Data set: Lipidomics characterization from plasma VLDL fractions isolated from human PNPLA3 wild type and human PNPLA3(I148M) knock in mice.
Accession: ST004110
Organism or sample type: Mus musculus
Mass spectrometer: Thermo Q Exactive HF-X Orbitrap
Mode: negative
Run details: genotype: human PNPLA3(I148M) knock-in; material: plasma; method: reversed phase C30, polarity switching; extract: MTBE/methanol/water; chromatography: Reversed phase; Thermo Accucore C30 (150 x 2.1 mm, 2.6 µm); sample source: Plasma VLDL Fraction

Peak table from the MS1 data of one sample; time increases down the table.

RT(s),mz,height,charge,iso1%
1028,624.8600,8.0e4,-,-
1029,250.1603,7.8e4,-,-
1029,208.0726,7.5e4,-,-
1029,301.5263,7.3e4,-,-
1029,325.9558,5.6e4,-,-
1030,458.8943,8.3e4,-,-
1031,386.1300,7.9e4,-,-
1032,317.9655,1.3e5,-,-
1032,288.9366,7.8e4,-,-
1032,640.8105,7.1e4,-,-
1032,560.8767,6.9e4,-,-
1032,762.6019,6.9e4,-,-
1032,209.9265,6.0e4,-,-
1034,832.6642,1.5e5,-,-
1034,227.0281,8.4e4,-,-
1034,399.9600,7.8e4,-,-
1034,427.9719,9.6e4,-,-
1034,209.1542,8.2e4,-,-
1034,534.9308,5.2e4,-,-
1036,208.0493,6.4e4,-,-
1036,743.5953,6.0e4,-,-
1037,642.8077,7.9e4,-,-
1037,920.9514,7.8e4,-,-
1037,840.9454,7.4e4,-,-
1038,239.9027,6.7e4,-,-
1039,455.1515,9.6e4,-,-
1039,690.9556,8.8e4,-,-
1039,793.6288,6.6e4,-,-
1039,292.0902,5.7e4,-,-
1039,496.4830,5.1e4,-,-
1040,425.4005,7.0e4,-,-
1041,264.9344,8.6e4,-,-
1041,399.9600,8.4e4,-,-
1041,550.9453,6.7e4,-,-
1041,219.0984,6.0e4,-,-
1042,306.9194,8.7e4,-,-
1042,537.5257,8.2e4,-,-
1042,602.8541,7.1e4,-,-
1042,262.9897,7.1e4,-,-
1042,247.7948,6.3e4,-,-
1044,249.1183,9.8e4,-,-
1044,259.9359,8.2e4,-,-
1045,393.9431,7.7e4,-,-
1046,266.9104,7.8e4,-,-
1047,582.9087,8.2e4,-,-
1047,357.1153,8.0e4,-,-
1047,230.0414,7.4e4,-,-
1047,567.5372,6.6e4,-,-
1048,225.8970,9.3e4,-,-
1048,346.9976,7.8e4,-,-
1049,248.9495,2.1e5,-,-
1049,372.1272,8.4e4,-,-
1049,236.1056,8.1e4,-,-
1049,367.9073,6.5e4,-,-
1049,238.0078,7.7e4,-,-
1049,427.9714,7.0e4,-,-
1050,245.9889,9.0e4,-,-
1050,535.9356,5.8e4,-,-
1051,396.8915,1.1e5,-,-
1052,536.8639,9.3e4,-,-
1052,247.7943,7.5e4,-,-
1052,458.8951,6.7e4,-,-
1052,719.5855,6.4e4,-,-
1053,287.0696,1.0e5,-,-
1053,550.9447,8.2e4,-,-
1053,231.0484,7.1e4,-,-
1054,285.9091,1.4e5,-,-
1054,814.6017,1.1e5,-,-
1054,273.1205,8.1e4,-,-
1054,294.1793,6.8e4,-,-
1054,209.9266,5.7e4,-,-
1055,357.1528,1.0e5,-,-
1055,414.1249,8.8e4,-,-
1055,292.0902,8.5e4,-,-
1055,239.9027,7.3e4,-,-
1056,203.0205,1.0e5,-,-
1056,413.0904,6.8e4,-,-
1057,346.9973,8.9e4,-,-
1057,241.0949,6.5e4,-,-
1058,983.8398,1.0e5,-,-
1058,714.6247,6.8e4,-,-
1059,203.0600,7.6e4,-,-
1059,427.9711,7.5e4,-,-
1059,468.4510,6.6e4,-,-
1059,264.9344,6.4e4,-,-
1059,467.9481,6.1e4,-,-
1060,238.9318,7.0e4,-,-
1061,756.9452,9.8e4,-,-
1061,762.6020,7.7e4,-,-
1061,230.0974,7.1e4,-,-
1061,288.9365,7.1e4,-,-
1062,616.8705,8.4e4,-,-
1063,278.1109,9.3e4,-,-
1063,427.1563,5.5e4,-,-
1063,362.9415,1.1e5,-,-
1063,709.6477,1.0e5,-,-
1063,540.8577,7.1e4,-,-
1063,244.1064,6.3e4,-,-
1064,248.7298,1.2e5,-,-
1064,260.9160,6.5e4,-,-
1064,920.9518,5.5e4,-,-
1065,304.9144,1.1e5,-,-
1065,249.2140,9.7e4,-,-
1065,690.9550,7.9e4,-,-
1067,224.9302,1.4e5,-,-
1067,484.9549,7.9e4,-,-
1067,634.8809,5.8e4,-,-
1068,770.9606,1.2e5,-,-
1068,840.9453,1.0e5,-,-
1068,468.4510,9.4e4,-,-
1068,455.4112,7.7e4,-,-
1068,328.9046,6.5e4,-,-
1069,838.9482,1.4e5,-,-
1069,482.4665,1.1e5,-,-
1069,536.8640,9.4e4,-,-
1070,356.9011,2.1e5,-,-
1070,482.9574,6.9e4,-,-
1070,257.1256,5.9e4,-,-
1070,236.1056,5.8e4,-,-
1071,248.8288,9.6e4,-,-
1071,266.9103,8.7e4,-,-
1071,250.9642,8.0e4,-,-
1071,565.5577,5.5e4,-,-
1072,550.8801,1.0e5,-,-
1072,238.0079,8.8e4,-,-
1072,245.9889,6.3e4,-,-
1072,552.9426,5.3e4,-,-
1073,249.1196,8.9e4,-,-
1073,413.0907,7.4e4,-,-
1073,425.4003,7.2e4,-,-
1074,218.0781,1.0e5,-,-
1074,262.1237,6.8e4,-,-
1075,538.9263,1.2e5,-,-
1075,640.8105,7.8e4,-,-
1075,484.9549,7.5e4,-,-
1075,731.6230,7.2e4,-,-
1075,500.9065,6.3e4,-,-
1076,483.4426,1.1e5,-,-
1076,762.6030,9.3e4,-,-
1076,719.5874,7.1e4,-,-
1076,534.9315,5.5e4,-,-
1077,610.8433,8.7e4,-,-
1077,472.9362,6.6e4,-,-
1078,344.0909,8.2e4,-,-
1078,253.0892,8.2e4,-,-
1078,208.0494,8.1e4,-,-
1078,496.4826,7.4e4,-,-
1078,262.9895,7.2e4,-,-
1079,225.8970,7.3e4,-,-
1080,692.6210,1.7e5,-,-
1080,358.0866,8.4e4,-,-
1080,315.0819,8.4e4,-,-
1081,306.9193,1.1e5,-,-
1081,280.0900,1.0e5,-,-
1081,203.0206,8.5e4,-,-
1081,285.9091,6.1e4,-,-
1082,554.8741,1.1e5,-,-
1082,582.9090,8.0e4,-,-
1082,413.0905,7.8e4,-,-
1082,425.4000,6.1e4,-,-
1083,457.1671,8.5e4,-,-
1083,550.9447,7.7e4,-,-
1083,713.6209,6.5e4,-,-
1083,611.5619,5.3e4,-,-
1084,247.7949,1.0e5,-,-
1084,230.0974,5.7e4,-,-
1085,288.9365,8.2e4,-,-
1085,257.1255,5.0e4,-,-
1085,249.0096,1.4e5,-,-
1085,386.1299,6.4e4,-,-
1086,228.9053,2.0e5,-,-
1086,236.9298,1.5e5,-,-
1086,250.9807,1.4e5,-,-
1086,207.9309,1.2e5,-,-
1086,346.9974,8.1e4,-,-
1086,439.8884,7.5e4,-,-
1086,328.9043,7.1e4,-,-
1086,301.5265,6.6e4,-,-
1086,247.9828,6.2e4,-,-
1087,232.9318,1.0e5,-,-
1087,248.8273,9.6e4,-,-
1087,428.1015,5.8e4,-,-
1088,239.9028,7.9e4,-,-
1089,482.9575,1.1e5,-,-
1089,840.9460,9.6e4,-,-
1089,250.1600,8.7e4,-,-
1089,690.9551,8.1e4,-,-
1089,731.6229,8.0e4,-,-
1090,666.6051,1.4e5,-,-
1090,536.8637,9.8e4,-,-
1090,300.0816,9.7e4,-,-
1090,602.8521,6.1e4,-,-
1091,238.0077,7.9e4,-,-
1091,565.5570,7.5e4,-,-
1091,245.9888,7.4e4,-,-
1091,582.8822,6.6e4,-,-
1092,590.8978,5.4e4,-,-
1092,341.1582,5.0e4,-,-
1093,624.8592,7.0e4,-,-
1093,285.9674,6.8e4,-,-
